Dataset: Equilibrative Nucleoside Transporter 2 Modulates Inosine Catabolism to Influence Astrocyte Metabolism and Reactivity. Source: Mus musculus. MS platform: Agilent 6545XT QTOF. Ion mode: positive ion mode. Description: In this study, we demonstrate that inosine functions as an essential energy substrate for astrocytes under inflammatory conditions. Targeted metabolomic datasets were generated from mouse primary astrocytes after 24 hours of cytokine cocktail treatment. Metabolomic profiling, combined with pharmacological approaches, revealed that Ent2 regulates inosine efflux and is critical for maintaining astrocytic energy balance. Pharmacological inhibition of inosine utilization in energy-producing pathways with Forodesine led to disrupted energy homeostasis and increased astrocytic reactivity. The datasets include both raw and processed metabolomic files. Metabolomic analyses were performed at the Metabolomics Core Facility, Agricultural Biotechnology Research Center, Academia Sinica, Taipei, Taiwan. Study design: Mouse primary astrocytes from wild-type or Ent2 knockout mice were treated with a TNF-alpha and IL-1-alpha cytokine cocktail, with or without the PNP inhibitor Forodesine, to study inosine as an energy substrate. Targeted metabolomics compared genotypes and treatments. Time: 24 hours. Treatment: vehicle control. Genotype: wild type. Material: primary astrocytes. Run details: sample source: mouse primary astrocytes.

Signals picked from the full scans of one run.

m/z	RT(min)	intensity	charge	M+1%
247.072	2.10	2.8e2	-	-
343.005	2.11	8.5e2	-	-
288.005	2.11	5.6e2	-	-
199.969	2.11	5.0e2	-	-
235.002	2.11	4.5e2	-	-
126.020	2.11	2.9e2	-	-
110.045	2.12	1.0e3	-	-
290.002	2.12	7.0e2	-	-
291.998	2.12	5.4e2	-	-
95.024	2.12	5.0e2	-	-
93.019	2.12	5.0e2	-	-
236.998	2.12	5.0e2	-	-
285.101	2.12	4.6e2	-	-
197.973	2.12	4.0e2	-	-
341.007	2.12	3.9e2	-	-
57.042	2.12	3.5e2	-	-
186.953	2.13	7.6e2	-	-
345.001	2.13	7.2e2	-	-
185.993	2.13	6.0e2	-	-
83.085	2.13	5.5e2	-	-
188.951	2.13	5.4e2	-	-
202.927	2.13	4.9e2	-	-
142.122	2.13	3.2e2	-	-
111.080	2.14	8.2e2	-	-
109.064	2.14	8.1e2	-	-
78.984	2.14	7.4e2	-	-
111.044	2.14	6.5e2	-	-
427.376	2.14	6.1e2	-	-
85.910	2.14	5.8e2	-	-
391.284	2.14	3.6e2	-	-
346.999	2.14	3.0e2	-	-
226.180	2.14	2.8e2	-	-
185.117	2.14	2.8e2	-	-
57.070	2.14	2.4e2	-	-
96.922	2.15	7.6e2	-	-
82.945	2.15	4.0e2	-	-
347.960	2.15	3.4e2	-	-
114.893	2.15	3.0e2	-	-
399.346	2.15	8.2e2	-	-
112.895	2.15	7.6e2	-	-
204.925	2.15	4.5e2	-	-
83.911	2.16	1.0e3	-	-
80.948	2.17	9.8e2	-	-
80.050	2.17	5.7e2	-	-
112.076	2.17	5.0e2	-	-
199.983	2.17	4.2e2	-	-
244.153	2.17	4.1e2	-	-
198.123	2.17	3.4e2	-	-
165.054	2.17	3.0e2	-	-
151.112	2.18	3.7e2	-	-
105.000	2.19	1.2e3	-	-
126.001	2.19	1.1e3	-	-
183.076	2.19	6.3e2	-	-
102.055	2.19	6.2e2	-	-
239.045	2.19	5.1e2	-	-
139.032	2.19	4.3e2	-	-
89.042	2.19	3.6e2	-	-
73.011	2.19	1.3e3	-	-
56.049	2.19	1.0e3	-	-
315.111	2.19	5.6e2	-	-
171.059	2.19	4.7e2	-	-
144.011	2.19	4.0e2	-	-
137.069	2.19	3.8e2	-	-
223.068	2.20	1.3e3	-	-
155.081	2.20	1.3e3	-	-
86.990	2.20	9.6e2	-	-
157.043	2.20	6.3e2	-	-
170.044	2.20	6.0e2	-	-
90.037	2.20	5.5e2	-	-
243.040	2.20	5.1e2	-	-
57.034	2.20	3.9e2	-	-
70.065	2.21	7.5e2	-	-
190.014	2.21	5.2e2	-	-
79.054	2.22	1.3e3	-	-
216.116	2.22	9.9e2	-	-
156.048	2.22	3.5e2	-	-
187.089	2.23	1.2e3	-	-
131.049	2.23	1.1e3	-	-
85.028	2.23	8.0e2	-	-
210.050	2.23	5.4e2	-	-
239.186	2.23	4.3e2	-	-
130.050	2.23	3.1e2	-	-
171.101	2.23	3.1e2	-	-
93.070	2.24	9.1e2	-	-
149.059	2.24	4.2e2	-	-
242.131	2.24	4.0e2	-	-
181.123	2.24	3.6e2	-	-
105.070	2.24	3.4e2	-	-
288.288	2.24	3.2e2	-	-
226.107	2.24	3.2e2	-	-
297.154	2.24	3.6e2	-	-
247.073	2.24	2.9e2	-	-
169.132	2.24	2.7e2	-	-
144.081	2.25	4.6e2	-	-
146.060	2.26	1.2e3	-	-
240.043	2.26	1.2e3	-	-
196.053	2.26	5.8e2	-	-
132.080	2.27	1.2e3	-	-
156.077	2.27	7.9e2	-	-
127.075	2.27	6.6e2	-	-
227.095	2.27	6.2e2	-	-
130.065	2.27	5.4e2	-	-
167.090	2.27	4.9e2	-	-
249.060	2.27	4.1e2	-	-
356.034	2.27	3.6e2	-	-
225.080	2.27	3.4e2	-	-
131.070	2.27	3.2e2	-	-
134.046	2.27	2.7e2	-	-
95.049	2.27	2.7e2	-	-
205.096	2.28	9.3e2	-	-
392.195	2.28	3.8e2	-	-
112.088	2.28	3.8e2	-	-
118.066	2.29	5.6e2	-	-
413.264	2.29	3.4e2	-	-
142.122	2.29	3.3e2	-	-
117.057	2.29	3.1e2	-	-
337.141	2.29	2.8e2	-	-
375.078	2.29	6.8e2	-	-
326.091	2.29	4.2e2	-	-
143.073	2.29	4.1e2	-	-
358.135	2.29	4.1e2	-	-
329.157	2.29	3.0e2	-	-
149.096	2.30	2.7e2	-	-
180.102	2.31	3.2e2	-	-
242.126	2.33	6.3e2	-	-
125.096	2.33	3.9e2	-	-
253.128	2.33	3.8e2	-	-
122.096	2.33	3.6e2	-	-
167.068	2.33	3.2e2	-	-
112.095	2.33	3.2e2	-	-
129.102	2.34	4.4e2	-	-
257.068	2.34	4.0e2	-	-
127.112	2.34	3.2e2	-	-
154.086	2.34	3.4e2	-	-
288.289	2.34	3.0e2	-	-
213.032	2.35	8.4e2	-	-
291.069	2.35	7.7e2	-	-
202.179	2.35	6.6e2	-	-
94.064	2.35	4.4e2	-	-
355.117	2.35	4.4e2	-	-
206.090	2.35	4.4e2	-	-
188.037	2.35	4.2e2	-	-
219.042	2.35	4.0e2	-	-
173.037	2.35	3.3e2	-	-
267.040	2.35	2.8e2	-	-
306.049	2.36	1.1e3	-	-
228.097	2.36	7.5e2	-	-
324.006	2.36	7.3e2	-	-
98.006	2.36	6.9e2	-	-
101.070	2.36	6.7e2	-	-
169.085	2.36	6.6e2	-	-
126.001	2.36	4.6e2	-	-
307.045	2.36	3.4e2	-	-
377.184	2.36	3.1e2	-	-
250.079	2.37	9.1e2	-	-
222.084	2.37	8.8e2	-	-
100.040	2.37	8.5e2	-	-
168.011	2.37	8.0e2	-	-
102.001	2.37	7.0e2	-	-
322.022	2.37	5.5e2	-	-
95.024	2.37	4.9e2	-	-
247.056	2.37	4.5e2	-	-
395.089	2.37	4.2e2	-	-
83.050	2.37	3.5e2	-	-
326.004	2.37	3.4e2	-	-
250.986	2.37	3.4e2	-	-
246.066	2.38	1.3e3	1	26
128.016	2.38	4.9e2	-	-
421.328	2.38	4.9e2	-	-
237.194	2.38	3.9e2	-	-
162.021	2.38	3.6e2	-	-
170.128	2.38	3.6e2	-	-
211.133	2.38	3.1e2	-	-
386.083	2.39	1.2e3	-	-
204.116	2.39	7.7e2	-	-
159.059	2.39	6.6e2	-	-
356.137	2.39	3.5e2	-	-
90.055	2.40	9.0e2	-	-
202.106	2.40	7.9e2	-	-
176.065	2.40	3.6e2	-	-
169.095	2.41	8.7e2	-	-
85.084	2.41	7.2e2	-	-
184.096	2.41	5.5e2	-	-
231.083	2.41	4.2e2	-	-
103.039	2.41	3.1e2	-	-
59.049	2.41	3.0e2	-	-
226.107	2.41	3.0e2	-	-
223.976	2.42	8.8e2	-	-
130.141	2.42	6.3e2	-	-
266.074	2.42	6.2e2	-	-
87.044	2.42	3.8e2	-	-
142.122	2.42	3.0e2	-	-
112.076	2.43	4.7e2	-	-
196.169	2.43	4.1e2	-	-
105.953	2.44	4.2e2	-	-
269.160	2.44	5.2e2	-	-
118.122	2.44	4.0e2	-	-
288.288	2.44	3.1e2	-	-
144.927	2.45	1.0e3	-	-
216.032	2.45	8.5e2	-	-
